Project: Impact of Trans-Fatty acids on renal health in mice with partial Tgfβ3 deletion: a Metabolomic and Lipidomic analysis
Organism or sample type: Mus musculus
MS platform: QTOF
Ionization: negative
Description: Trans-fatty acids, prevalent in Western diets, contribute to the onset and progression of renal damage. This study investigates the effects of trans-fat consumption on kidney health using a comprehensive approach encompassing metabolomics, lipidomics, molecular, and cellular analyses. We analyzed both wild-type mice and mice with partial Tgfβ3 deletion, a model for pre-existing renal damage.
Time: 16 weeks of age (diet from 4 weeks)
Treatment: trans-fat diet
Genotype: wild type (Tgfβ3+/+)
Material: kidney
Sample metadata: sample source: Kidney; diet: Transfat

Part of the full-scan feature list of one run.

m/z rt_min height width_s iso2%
321.893 26.21 1.3e3 55 -
354.857 26.21 1.2e3 24 -
362.943 26.21 1.0e3 40 -
458.862 26.22 1.0e3 40 -
725.735 26.22 1.0e3 9 -
328.956 26.24 1.7e3 20 -
148.944 26.24 1.1e3 17 -
480.816 26.24 1.0e3 15 -
447.975 26.26 1.3e3 14 -
666.061 26.26 1.2e3 72 -
374.954 26.26 1.1e3 16 -
878.085 26.26 1.1e3 10 -
256.934 26.26 1.1e3 20 -
439.815 26.26 1.0e3 21 -
607.038 26.26 1.0e3 14 -
74.954 26.27 1.1e3 10 -
89.917 26.29 1.1e3 23 -
92.902 26.31 1.7e3 701 -
404.852 26.31 1.4e3 30 -
157.931 26.31 1.4e3 70 -
337.874 26.31 1.1e3 9 -
178.950 26.32 1.1e3 11 -
376.926 26.32 1.0e3 13 -
945.942 26.36 2.2e3 672 -
165.041 26.36 1.2e3 10 -
579.808 26.36 1.1e3 39 -
378.981 26.37 9.9e2 45 -
233.937 26.39 1.2e3 10 -
236.947 26.39 1.1e3 18 -
239.947 26.39 1.0e3 76 -
876.952 26.39 1.0e3 18 -
200.986 26.39 1.0e3 23 -
850.951 26.41 1.2e3 232 -
726.963 26.41 1.1e3 87 -
144.920 26.41 1.1e3 10 -
143.937 26.42 2.3e3 701 -
337.870 26.42 1.1e3 112 -
236.926 26.44 1.4e3 35 -
154.991 26.44 1.3e3 150 -
473.283 26.44 1.2e3 46 -
305.914 26.44 1.1e3 64 -
123.878 26.46 2.4e3 264 -
321.891 26.46 1.4e3 22 -
688.954 26.46 1.1e3 198 -
365.891 26.46 1.0e3 11 -
250.940 26.47 1.8e3 219 -
924.937 26.47 1.1e3 243 -
344.860 26.47 1.1e3 31 -
291.883 26.47 1.0e3 9 -
372.899 26.49 1.4e3 101 -
269.131 26.49 1.1e3 24 -
262.911 26.51 1.2e3 105 -
260.864 26.51 1.1e3 65 -
225.915 26.51 1.0e3 42 -
186.887 26.52 1.3e3 375 -
318.892 26.52 1.1e3 5 -
84.939 26.52 1.1e3 21 -
439.888 26.52 9.8e2 10 -
116.986 26.54 1.4e3 8 -
233.946 26.54 1.3e3 8 -
291.885 26.54 1.3e3 70 -
234.911 26.54 1.1e3 18 -
94.917 26.56 2.8e3 679 -
466.823 26.56 1.1e3 13 -
607.038 26.56 1.1e3 23 -
169.928 26.56 1.0e3 12 -
342.846 26.57 1.1e3 10 -
412.893 26.57 9.9e2 47 -
484.823 26.57 9.8e2 12 -
342.850 26.59 1.8e3 91 -
404.852 26.59 1.5e3 17 -
447.974 26.59 1.4e3 18 -
70.999 26.59 1.3e3 219 -
194.951 26.59 1.1e3 42 -
189.889 26.59 1.1e3 25 -
460.000 26.59 1.0e3 10 -
878.087 26.59 1.0e3 13 -
318.889 26.59 9.8e2 6 -
188.933 26.61 2.9e3 15 -
293.877 26.61 1.2e3 79 -
128.899 26.61 1.1e3 9 -
256.933 26.61 1.1e3 16 -
344.863 26.61 1.1e3 11 -
254.935 26.62 2.1e3 46 -
392.885 26.62 1.1e3 23 -
355.028 26.64 1.3e3 42 -
230.912 26.64 9.9e2 20 -
122.895 26.64 9.9e2 17 -
730.051 26.64 9.9e2 10 -
148.947 26.66 1.1e3 6 -
556.814 26.66 9.9e2 32 -
184.921 26.69 1.2e3 83 -
301.931 26.69 1.1e3 15 -
184.889 26.71 1.9e3 754 -
98.939 26.71 1.6e3 725 -
166.922 26.71 1.2e3 92 -
498.786 26.71 1.1e3 26 -
326.877 26.71 1.1e3 22 -
478.822 26.71 9.8e2 10 -
144.921 26.72 1.1e3 10 -
560.978 26.72 9.9e2 35 -
341.109 26.74 1.2e3 112 -
426.889 26.74 1.0e3 8 -
122.894 26.74 9.9e2 12 -
592.834 26.76 1.0e3 32 -
246.936 26.77 1.5e3 526 -
792.951 26.77 1.2e3 171 -
384.935 26.77 1.0e3 19 -
233.935 26.79 1.2e3 7 -
121.029 26.79 1.1e3 41 -
826.956 26.81 1.2e3 223 -
404.977 26.81 1.1e3 23 -
398.910 26.81 1.0e3 10 -
452.848 26.81 9.7e2 106 -
231.931 26.82 2.0e3 129 -
874.940 26.82 1.3e3 269 -
776.959 26.82 1.1e3 209 -
494.868 26.82 9.8e2 27 -
254.987 26.84 1.6e3 80 -
225.897 26.84 1.2e3 123 -
236.928 26.84 1.2e3 9 -
188.946 26.86 2.4e3 22 -
303.882 26.86 1.4e3 382 -
439.816 26.86 1.1e3 46 -
188.933 26.87 2.5e3 22 -
247.935 26.87 1.1e3 38 -
129.976 26.87 1.1e3 7 -
200.986 26.87 1.1e3 21 -
219.869 26.89 1.3e3 46 -
344.979 26.89 1.2e3 158 -
974.932 26.89 9.8e2 37 -
178.950 26.91 1.3e3 33 -
219.871 26.91 1.1e3 15 -
232.891 26.91 1.0e3 22 -
458.862 26.91 9.8e2 17 -
152.898 26.92 1.5e3 123 -
591.768 26.92 1.1e3 358 -
233.938 26.92 1.1e3 11 -
205.984 26.96 1.2e3 79 -
201.894 26.96 1.1e3 35 -
122.931 26.97 2.4e3 488 -
84.939 26.97 1.1e3 43 -
392.881 26.97 1.1e3 10 -
412.893 26.97 1.0e3 9 -
339.875 26.99 1.9e3 686 -
124.933 26.99 1.3e3 151 -
148.942 26.99 1.1e3 6 -
626.968 26.99 1.1e3 17 -
248.937 27.01 1.9e3 214 -
56.944 27.01 1.1e3 73 -
86.976 27.02 1.7e3 461 -
121.029 27.02 1.2e3 6 -
762.955 27.02 1.2e3 34 -
330.895 27.04 1.1e3 96 -
260.865 27.04 1.1e3 14 -
426.890 27.04 9.8e2 16 -
180.914 27.06 1.8e3 17 -
670.778 27.06 1.1e3 63 -
303.863 27.06 1.0e3 6 -
393.172 27.06 9.9e2 10 -
592.835 27.06 9.8e2 25 -
137.899 27.07 2.5e3 498 -
89.918 27.07 1.2e3 44 -
178.950 27.07 1.2e3 13 -
97.946 27.09 9.8e2 12 -
321.891 27.11 1.3e3 10 -
221.025 27.12 1.2e3 128 -
470.832 27.14 1.2e3 16 -
269.131 27.16 1.1e3 30 -
451.969 27.16 1.0e3 7 -
328.844 27.16 1.0e3 26 -
166.866 27.17 1.2e3 156 -
236.925 27.19 1.3e3 13 -
148.945 27.19 1.1e3 10 -
192.891 27.19 9.8e2 8 -
116.986 27.21 1.6e3 41 -
233.946 27.21 1.2e3 19 -
602.793 27.21 1.2e3 98 -
392.885 27.21 1.1e3 36 -
256.934 27.22 1.4e3 35 -
622.772 27.22 1.1e3 28 -
962.133 27.22 9.9e2 7 -
295.991 27.24 1.3e3 9 -
390.881 27.24 1.1e3 6 -
188.946 27.26 2.4e3 46 -
105.014 27.26 1.6e3 479 -
657.748 27.26 1.0e3 16 -
954.103 27.26 1.0e3 55 -
686.758 27.29 1.2e3 112 -
194.951 27.31 1.1e3 46 -
412.997 27.31 1.1e3 30 -
236.927 27.32 1.4e3 15 -
270.974 27.32 1.0e3 26 -
233.930 27.34 1.2e3 16 -
148.943 27.36 1.2e3 9 -
344.979 27.36 1.2e3 41 -
390.876 27.36 1.1e3 23 -
378.080 27.37 1.2e3 333 -
166.922 27.37 1.2e3 59 -
305.912 27.37 1.1e3 15 -
